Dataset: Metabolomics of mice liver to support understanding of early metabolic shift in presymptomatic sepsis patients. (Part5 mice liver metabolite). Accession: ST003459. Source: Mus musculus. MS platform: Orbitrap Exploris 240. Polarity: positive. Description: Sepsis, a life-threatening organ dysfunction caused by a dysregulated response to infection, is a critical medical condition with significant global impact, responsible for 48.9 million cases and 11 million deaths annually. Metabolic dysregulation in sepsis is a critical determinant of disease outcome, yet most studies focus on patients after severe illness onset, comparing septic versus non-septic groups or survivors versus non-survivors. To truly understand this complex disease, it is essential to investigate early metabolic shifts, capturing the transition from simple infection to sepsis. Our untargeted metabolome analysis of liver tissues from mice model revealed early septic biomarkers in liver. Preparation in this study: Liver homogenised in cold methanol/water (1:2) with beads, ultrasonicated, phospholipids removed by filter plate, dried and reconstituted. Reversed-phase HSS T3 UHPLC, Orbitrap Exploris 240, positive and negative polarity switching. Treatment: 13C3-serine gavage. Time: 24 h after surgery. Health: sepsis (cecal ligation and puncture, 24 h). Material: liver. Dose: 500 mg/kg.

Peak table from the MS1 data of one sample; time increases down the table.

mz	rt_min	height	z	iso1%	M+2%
401.276	6.81	1.0e6	-	-	-
677.858	6.81	7.8e5	2	80	-
423.258	6.81	3.8e5	-	-	-
306.145	6.81	3.6e5	-	-	-
521.970	6.81	3.2e5	3	72	-
640.327	6.81	2.9e5	2	65	-
617.675	6.81	2.5e5	3	113	-
299.139	6.81	1.8e5	-	-	-
88.021	6.81	1.7e5	-	-	-
710.664	6.81	1.6e5	-	-	-
213.160	6.81	1.2e5	-	-	-
679.364	6.81	8.5e4	-	-	-
318.181	6.82	1.0e6	-	-	-
847.468	6.82	9.3e5	2	111	-
565.314	6.82	8.0e5	3	92	-
500.308	6.82	7.8e5	-	-	-
352.221	6.82	6.5e5	-	-	-
643.994	6.82	3.8e5	3	66	-
533.314	6.82	3.4e5	-	-	-
710.914	6.82	2.7e5	2	53	-
394.234	6.82	2.3e5	-	-	-
792.389	6.82	2.2e5	-	-	-
813.489	6.82	2.0e5	-	-	-
311.206	6.82	1.5e5	-	-	-
188.093	6.82	1.4e5	-	-	-
682.373	6.82	1.3e5	-	-	-
608.386	6.83	9.3e5	-	-	-
839.474	6.83	6.6e5	2	96	-
428.797	6.83	6.0e5	-	-	-
696.596	6.83	5.3e5	-	-	-
696.995	6.83	4.5e5	-	-	-
773.421	6.83	3.4e5	-	-	-
728.332	6.83	3.4e5	-	-	-
792.089	6.83	3.2e5	-	-	-
719.145	6.83	2.7e5	-	-	-
803.444	6.83	2.3e5	-	-	-
803.304	6.83	2.3e5	-	-	-
880.325	6.83	1.1e5	-	-	-
127.075	6.83	1.1e5	-	-	-
97.065	6.83	8.5e4	-	-	-
854.476	6.84	8.9e5	2	99	-
188.128	6.84	7.8e5	-	-	-
569.986	6.84	7.5e5	3	87	-
696.796	6.84	5.9e5	-	-	-
604.009	6.84	5.4e5	3	86	-
556.801	6.84	5.1e5	-	-	-
441.250	6.84	4.7e5	-	-	-
498.832	6.84	4.0e5	-	-	-
433.248	6.84	3.3e5	-	-	-
153.091	6.84	3.0e5	-	-	-
390.731	6.84	3.0e5	-	-	-
652.682	6.84	2.9e5	-	-	-
152.107	6.84	2.7e5	-	-	-
803.586	6.84	2.6e5	-	-	-
696.397	6.84	2.6e5	-	-	-
644.688	6.84	2.6e5	-	-	-
399.697	6.84	2.5e5	-	-	-
711.392	6.84	2.4e5	-	-	-
580.664	6.84	2.3e5	-	-	-
202.144	6.84	2.1e5	-	-	-
125.096	6.84	2.0e5	-	-	-
142.123	6.84	1.3e5	-	-	-
123.080	6.84	1.3e5	-	-	-
645.022	6.84	1.3e5	-	-	-
703.266	6.84	1.1e5	-	-	-
688.357	6.84	1.1e5	-	-	-
793.709	6.86	2.1e5	-	-	-
173.117	6.87	4.5e5	-	-	-
515.737	6.87	3.2e5	-	-	-
668.114	6.87	3.0e5	-	-	-
700.357	6.87	2.1e5	3	150	-
158.096	6.87	1.1e5	-	-	-
226.141	6.88	1.0e6	-	-	-
155.107	6.88	9.1e5	-	-	-
571.356	6.88	8.8e5	-	-	-
521.239	6.88	8.1e5	2	49	-
652.412	6.88	6.4e5	-	-	-
662.845	6.88	5.5e5	2	45	-
488.813	6.88	5.4e5	-	-	-
607.819	6.88	5.2e5	-	-	-
504.787	6.88	5.1e5	-	-	-
505.949	6.88	4.5e5	3	93	-
883.122	6.88	4.2e5	3	177	-
350.207	6.88	4.0e5	-	-	-
109.101	6.88	3.5e5	-	-	-
758.418	6.88	2.9e5	2	86	-
472.313	6.88	2.4e5	-	-	-
645.945	6.88	2.2e5	-	-	-
372.189	6.88	2.1e5	-	-	-
186.149	6.88	1.5e5	-	-	-
721.722	6.88	1.5e5	-	-	-
407.229	6.88	1.3e5	-	-	-
873.485	6.89	5.5e5	2	96	-
435.215	6.89	5.4e5	2	50	-
608.070	6.89	4.6e5	-	-	-
703.391	6.89	4.4e5	-	-	-
575.354	6.89	4.1e5	-	-	-
741.860	6.89	3.9e5	-	-	-
781.209	6.89	3.7e5	-	-	-
806.927	6.89	3.1e5	2	79	-
